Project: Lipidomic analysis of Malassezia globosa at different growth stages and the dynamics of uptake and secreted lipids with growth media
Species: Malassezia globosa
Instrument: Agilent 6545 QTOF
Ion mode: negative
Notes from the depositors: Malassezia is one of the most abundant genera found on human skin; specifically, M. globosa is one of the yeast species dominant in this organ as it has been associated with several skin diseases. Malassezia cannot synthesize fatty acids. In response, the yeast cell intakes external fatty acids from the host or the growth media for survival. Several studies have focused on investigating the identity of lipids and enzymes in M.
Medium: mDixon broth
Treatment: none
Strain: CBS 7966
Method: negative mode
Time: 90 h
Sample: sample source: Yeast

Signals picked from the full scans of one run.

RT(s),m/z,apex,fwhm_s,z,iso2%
1417,490.316,1.0e3,10,-,-
1417,189.021,8.9e2,10,-,-
1417,475.314,8.5e2,2,-,-
1417,559.320,1.1e3,17,-,-
1418,297.154,1.2e3,8,-,-
1418,825.629,8.6e2,18,-,-
1418,531.317,1.9e3,11,1,-
1418,136.862,1.2e3,4,-,-
1418,415.315,1.5e3,8,-,-
1418,573.309,1.0e3,7,-,-
1419,530.320,1.4e3,23,-,-
1419,558.333,8.7e2,4,-,-
1420,500.310,9.0e2,15,-,-
1420,559.331,9.9e2,8,-,-
1422,558.315,8.4e2,5,-,-
1422,543.317,1.5e3,9,-,-
1422,559.311,1.0e3,10,-,-
1422,755.533,9.9e2,13,-,-
1423,104.001,1.1e3,16,-,-
1423,175.874,1.0e3,20,-,-
1424,415.309,1.5e3,5,-,-
1424,340.204,1.1e3,2,-,-
1424,461.331,9.7e2,3,-,-
1424,139.007,1.4e3,3,-,-
1425,116.928,1.8e3,3,-,-
1425,769.621,1.1e3,2,1,-
1425,444.354,1.0e3,8,-,-
1426,157.012,1.2e3,4,-,-
1426,275.170,9.3e2,3,-,-
1426,783.564,9.0e2,44,-,-
1426,475.317,9.6e2,13,-,-
1426,502.365,1.4e3,8,-,-
1427,274.060,1.4e3,8,-,-
1427,462.313,1.0e3,7,-,-
1427,1647.985,9.3e2,36,-,-
1427,443.321,9.0e2,8,-,-
1427,500.365,1.8e3,13,-,-
1427,685.545,1.0e3,4,-,-
1427,242.177,9.4e2,10,-,-
1427,173.061,1.7e3,2,-,-
